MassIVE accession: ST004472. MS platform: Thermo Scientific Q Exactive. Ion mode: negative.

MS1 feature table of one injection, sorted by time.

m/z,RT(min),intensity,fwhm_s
118.076,11.74,4.4e5,13
309.087,11.74,2.5e5,7
118.078,11.74,1.3e5,13
521.032,11.75,1.9e5,8
212.059,11.75,1.4e5,9
73.029,11.75,4.4e5,5
121.972,11.75,1.2e5,16
134.894,11.76,2.3e5,11
167.013,11.76,1.7e5,17
116.033,11.76,7.6e5,3
185.157,11.76,2.4e5,3
221.158,11.76,1.9e5,3
418.000,11.76,1.4e5,4
123.963,11.77,5.2e5,3
184.996,11.77,3.1e5,2
378.149,11.79,4.0e5,51
185.155,11.79,3.6e5,2
301.151,11.79,3.2e5,13
221.156,11.79,2.9e5,2
208.985,11.80,4.1e5,4
181.966,11.80,2.9e5,6
378.140,11.80,1.9e5,14
116.112,11.81,7.6e5,2
184.997,11.81,4.1e5,2
185.158,11.81,3.5e5,2
221.160,11.81,3.0e5,2
292.060,11.81,2.7e5,7
223.056,11.81,4.0e5,4
116.031,11.82,7.7e5,2
146.966,11.82,5.0e5,12
116.111,11.82,6.9e5,4
185.155,11.82,4.3e5,2
184.994,11.82,4.1e5,2
221.156,11.82,3.3e5,2
135.971,11.82,2.8e5,26
92.062,11.82,1.6e5,1
124.050,11.82,1.4e5,2
248.194,11.82,1.3e5,2
74.044,11.82,1.1e5,7
116.032,11.83,6.1e5,5
89.043,11.84,5.9e5,6
85.999,11.84,8.4e5,131
122.975,11.84,5.9e5,22
115.040,11.84,4.6e5,2
173.056,11.84,4.0e5,7
116.972,11.85,2.5e5,7
227.067,11.85,2.3e5,19
167.021,11.85,1.8e5,10
518.101,11.85,1.8e5,8
73.029,11.87,4.8e5,5
117.038,11.87,4.1e5,2
220.950,11.87,3.2e5,3
73.020,11.87,3.0e5,8
244.978,11.87,1.4e5,3
247.950,11.87,1.2e5,6
306.040,11.88,5.1e5,7
221.158,11.88,4.7e5,5
223.156,11.88,1.6e5,5
131.044,11.89,3.6e5,6
89.043,11.89,8.1e5,3
124.991,11.89,1.7e5,25
171.066,11.89,1.6e5,15
184.994,11.90,7.3e5,2
116.111,11.90,3.5e5,3
117.999,11.90,1.1e5,2
101.024,11.90,2.9e5,16
73.029,11.91,5.0e5,5
200.020,11.91,2.7e5,12
76.039,11.91,1.7e5,7
148.051,11.91,3.9e5,8
182.971,11.91,1.3e5,22
137.986,11.91,1.2e5,17
366.150,11.92,3.5e5,20
73.020,11.92,3.2e5,1
92.062,11.92,2.8e5,1
117.038,11.92,5.6e5,3
92.063,11.94,2.9e5,2
117.019,11.94,2.2e5,23
74.999,11.95,5.1e5,8
139.043,11.95,1.3e5,16
73.020,11.96,4.3e5,2
134.047,11.96,3.8e5,3
244.971,11.97,2.5e5,4
87.009,11.97,2.0e5,105
156.027,11.97,1.6e5,28
247.944,11.97,1.3e5,5
106.041,11.97,1.2e5,1
220.946,11.98,5.7e5,3
134.047,11.98,3.6e5,1
92.006,11.98,3.3e5,3
223.056,11.98,6.4e5,3
100.030,11.99,6.6e5,11
73.029,11.99,4.6e5,3
221.158,11.99,6.0e5,6
128.071,11.99,2.0e5,21
223.156,11.99,2.0e5,6
248.196,11.99,1.7e5,12
83.025,12.00,4.3e5,5
72.993,12.00,3.0e5,48
129.019,12.00,1.5e5,30
118.081,12.00,1.5e5,9
77.015,12.00,1.4e5,12
122.045,12.00,5.9e5,13
244.978,12.00,2.1e5,5
116.111,12.00,2.0e5,4
259.076,12.01,1.3e5,32
89.024,12.01,7.1e5,4
74.999,12.01,6.1e5,2
148.051,12.01,5.1e5,8
134.047,12.02,4.0e5,3
245.218,12.03,3.3e5,15
73.029,12.04,4.3e5,3
307.040,12.05,2.9e5,30
134.047,12.05,3.8e5,4
87.027,12.05,3.2e5,12
76.039,12.05,2.6e5,8
245.163,12.05,1.6e5,5
248.194,12.05,1.4e5,6
184.992,12.06,2.4e5,7
114.056,12.07,1.8e5,11
307.049,12.07,1.2e5,16
89.024,12.07,6.7e5,4
128.071,12.08,2.2e5,6
327.046,12.08,1.9e5,10
117.033,12.08,1.6e5,31
247.047,12.08,3.0e5,9
222.945,12.09,2.0e5,25
135.030,12.09,3.3e5,19
248.198,12.09,1.6e5,17
152.995,12.09,1.2e5,9
74.999,12.10,6.1e5,5
253.086,12.11,1.2e5,7
247.944,12.11,1.6e5,13
241.012,12.11,1.4e5,8
118.083,12.12,1.4e5,8
247.032,12.13,4.5e5,8
94.038,12.13,1.8e5,32
73.029,12.13,4.6e5,10
89.024,12.14,6.6e5,3
191.019,12.14,2.4e5,54
244.022,12.14,1.2e5,7
304.060,12.14,2.0e5,9
153.059,12.14,1.8e5,18
316.170,12.14,1.2e5,39
122.045,12.15,6.8e5,24
350.109,12.15,5.7e5,16
87.009,12.15,1.7e5,6
307.093,12.15,1.6e5,6
187.097,12.15,1.5e5,7
167.136,12.15,1.4e5,21
179.056,12.15,7.2e5,38
148.051,12.15,6.2e5,12
74.003,12.15,2.3e5,6
222.942,12.15,2.3e5,23
118.000,12.15,1.8e5,8
166.996,12.15,1.5e5,14
105.003,12.15,1.4e5,10
74.999,12.16,7.2e5,3
134.047,12.16,3.7e5,4
76.039,12.16,3.1e5,7
89.024,12.16,6.4e5,2
231.081,12.16,5.6e5,36
242.087,12.16,1.7e5,32
221.156,12.17,6.6e5,7
309.131,12.17,1.3e5,18
220.951,12.17,5.0e5,5
101.024,12.17,3.0e5,6
244.978,12.17,2.8e5,5
135.971,12.17,2.1e5,42
327.087,12.17,1.7e5,38
220.948,12.18,7.3e5,26
244.975,12.18,3.8e5,32
247.947,12.18,1.8e5,33
123.005,12.18,1.7e5,16
74.999,12.18,5.8e5,2
92.006,12.18,4.1e5,6
110.045,12.18,1.3e5,22
165.019,12.19,6.5e5,10
92.063,12.19,4.2e5,15
307.112,12.19,2.4e5,8
153.059,12.19,1.9e5,5
246.100,12.20,8.9e5,35
100.030,12.20,8.4e5,14
105.989,12.20,4.4e5,3
87.027,12.20,4.0e5,9
76.039,12.20,3.0e5,2
101.060,12.20,2.5e5,26
92.006,12.20,4.3e5,10
267.079,12.20,2.6e5,42
74.003,12.20,2.4e5,15
113.024,12.20,1.6e5,40
373.163,12.21,2.0e5,30
215.032,12.21,5.3e5,38
134.047,12.21,4.3e5,4
160.842,12.21,4.3e5,2
162.839,12.21,4.1e5,2
225.054,12.21,3.8e5,33
223.157,12.21,3.0e5,6
218.042,12.21,2.9e5,35
219.046,12.21,2.9e5,35
92.928,12.21,2.7e5,2
94.925,12.21,2.0e5,2
217.029,12.21,1.6e5,29
407.136,12.21,1.4e5,3
115.040,12.22,4.7e5,27
103.022,12.22,2.3e5,34
89.024,12.23,7.2e5,5
73.020,12.23,5.5e5,16
87.009,12.23,1.9e5,6
125.052,12.23,1.2e5,28
74.999,12.23,7.2e5,3
239.077,12.23,2.9e5,38
181.063,12.23,1.1e5,5
247.101,12.24,6.7e5,34
83.025,12.24,4.2e5,21
120.056,12.24,2.0e5,35
183.069,12.24,8.2e5,37
182.066,12.24,4.3e5,35
134.047,12.24,4.0e5,3
243.081,12.24,1.6e5,26
219.037,12.24,1.5e5,31
121.032,12.24,1.1e5,35
135.030,12.25,3.7e5,12
118.082,12.25,1.8e5,22
105.071,12.25,1.5e5,11
180.059,12.25,1.1e5,14
135.048,12.26,2.3e5,33
118.000,12.26,1.9e5,13
243.090,12.26,1.6e5,30
123.093,12.26,1.6e5,18
431.180,12.27,2.1e5,29
565.228,12.27,2.0e5,38
242.052,12.27,1.4e5,44
117.038,12.27,9.0e5,32
327.100,12.27,5.1e5,39
135.045,12.27,1.9e5,164
131.044,12.28,6.4e5,35
148.051,12.28,6.4e5,7
73.029,12.28,4.6e5,10
101.024,12.28,3.0e5,9
212.068,12.28,2.3e5,35
104.062,12.28,1.5e5,30
161.045,12.28,1.2e5,20
100.030,12.29,8.6e5,14
73.020,12.29,5.1e5,4
87.027,12.29,4.1e5,3
183.013,12.29,2.9e5,14
143.023,12.29,2.8e5,46
102.046,12.29,1.8e5,31
223.056,12.30,8.1e5,7
134.047,12.30,3.9e5,3
223.154,12.30,2.2e5,13
287.089,12.30,1.2e5,16
89.024,12.31,6.7e5,9
245.217,12.31,3.2e5,4
77.015,12.31,1.9e5,36
167.133,12.31,1.4e5,15
104.034,12.32,5.8e5,38
115.040,12.32,4.7e5,1
131.090,12.32,3.0e5,111
290.088,12.32,1.7e5,9
123.091,12.32,1.6e5,27
169.070,12.32,1.5e5,36
74.999,12.32,6.6e5,7
248.194,12.32,1.6e5,9
123.004,12.34,1.5e5,14
232.077,12.34,1.4e5,33
250.076,12.34,3.5e5,48
152.046,12.34,1.3e5,34
165.040,12.35,2.7e5,27
123.092,12.35,1.5e5,4
115.040,12.35,4.6e5,2
87.027,12.35,3.8e5,4
247.949,12.35,1.6e5,15
393.141,12.35,1.4e5,43
135.030,12.36,3.4e5,14
94.980,12.36,6.5e5,5
134.047,12.36,3.7e5,2
139.023,12.36,1.4e5,14
148.051,12.37,4.9e5,7
228.081,12.37,4.0e5,22
102.056,12.37,2.6e5,15
266.086,12.38,1.2e5,6
73.020,12.38,4.5e5,4
73.029,12.38,4.4e5,1
134.047,12.38,3.7e5,3
414.164,12.38,1.6e5,15
87.027,12.39,3.2e5,3
183.060,12.39,2.2e5,34
309.039,12.39,1.2e5,11
265.082,12.40,7.4e5,7
167.135,12.40,1.2e5,5
76.039,12.42,2.7e5,10
98.007,12.42,2.5e5,21
134.047,12.44,3.5e5,1
112.040,12.44,1.6e5,10
227.086,12.44,4.5e5,56
114.056,12.44,2.4e5,30
200.020,12.46,6.4e5,7
134.047,12.46,3.8e5,3
220.950,12.46,3.7e5,3
221.161,12.46,3.0e5,5
92.007,12.46,2.1e5,3
156.030,12.46,1.4e5,8
74.004,12.46,1.2e5,4
247.949,12.46,1.1e5,3
222.946,12.46,1.1e5,4
184.997,12.48,5.5e5,4
148.051,12.48,3.0e5,6
131.035,12.48,2.5e5,17
185.157,12.49,5.4e5,4
131.044,12.49,3.1e5,5
134.047,12.52,3.6e5,2
101.061,12.53,2.5e5,76
125.018,12.54,5.1e5,23
221.160,12.55,1.9e5,4
116.972,12.56,2.8e5,51
253.086,12.56,1.6e5,8
362.102,12.57,2.0e5,8
307.112,12.59,2.4e5,9
119.947,12.60,2.9e5,14
224.023,12.61,4.8e5,9
136.051,12.63,4.9e5,7
102.056,12.67,4.2e5,28
261.067,12.67,1.7e5,16
259.129,12.69,4.3e5,17
152.986,12.69,1.4e5,9
144.957,12.73,1.2e5,2
304.060,12.75,3.0e5,14
330.020,12.75,2.9e5,10
327.046,12.75,1.8e5,10
76.970,12.75,1.1e5,84
94.980,12.76,8.9e5,107
136.051,12.76,3.0e5,4
303.001,12.76,1.7e5,12
491.093,12.77,1.6e5,5
513.074,12.77,1.3e5,6
253.086,12.80,2.7e5,8
229.991,12.81,4.2e5,11
413.046,12.81,1.3e5,7
136.051,12.83,2.8e5,20
265.082,12.83,7.2e5,8
332.992,12.83,1.7e5,7
320.073,12.83,1.3e5,9
145.068,12.84,2.8e5,3
144.957,12.84,2.6e5,3
166.996,12.85,2.6e5,12
97.049,12.85,1.3e5,9
290.088,12.86,1.7e5,8
166.014,12.87,2.2e5,9
269.002,12.88,3.8e5,8
185.028,12.88,2.4e5,9
145.069,12.91,1.8e5,4
235.953,12.96,4.4e5,21
254.015,12.96,1.2e5,33
309.040,12.96,3.0e5,9
105.989,12.99,8.9e5,76
362.102,12.99,1.7e5,7
172.957,12.99,1.2e5,50
278.000,12.99,4.6e5,20
99.006,12.99,2.7e5,62
124.010,12.99,1.2e5,8
243.092,12.99,1.1e5,9
161.045,13.00,4.2e5,9
212.067,13.00,1.9e5,12
208.934,13.00,1.5e5,18
250.981,13.00,1.4e5,16
131.046,13.01,1.2e5,7
224.023,13.08,4.3e5,8
320.047,13.08,2.0e5,36
190.015,13.08,1.1e5,20
253.086,13.10,3.9e5,9
152.986,13.10,1.8e5,9
140.963,13.10,1.2e5,12
144.958,13.14,4.2e5,14
292.080,13.14,1.5e5,10
100.991,13.14,1.1e5,9
145.069,13.17,6.4e5,5
229.991,13.17,5.3e5,10
332.992,13.17,3.3e5,9
99.009,13.17,3.2e5,21
166.996,13.17,2.9e5,10
136.891,13.17,1.9e5,59
227.936,13.17,1.8e5,12
313.017,13.17,1.7e5,9
101.056,13.17,1.6e5,9
334.999,13.17,1.1e5,7
368.076,13.17,1.1e5,16
269.002,13.19,3.3e5,10
78.035,13.19,1.4e5,10
141.070,13.19,1.2e5,16
134.894,13.22,5.8e5,61
277.049,13.22,1.9e5,10
306.048,13.22,1.4e5,21
140.964,13.22,1.1e5,17
101.057,13.22,1.1e5,12
151.018,13.25,1.1e5,19
83.025,13.28,8.0e5,89
118.009,13.28,6.1e5,21
198.061,13.28,5.7e5,28
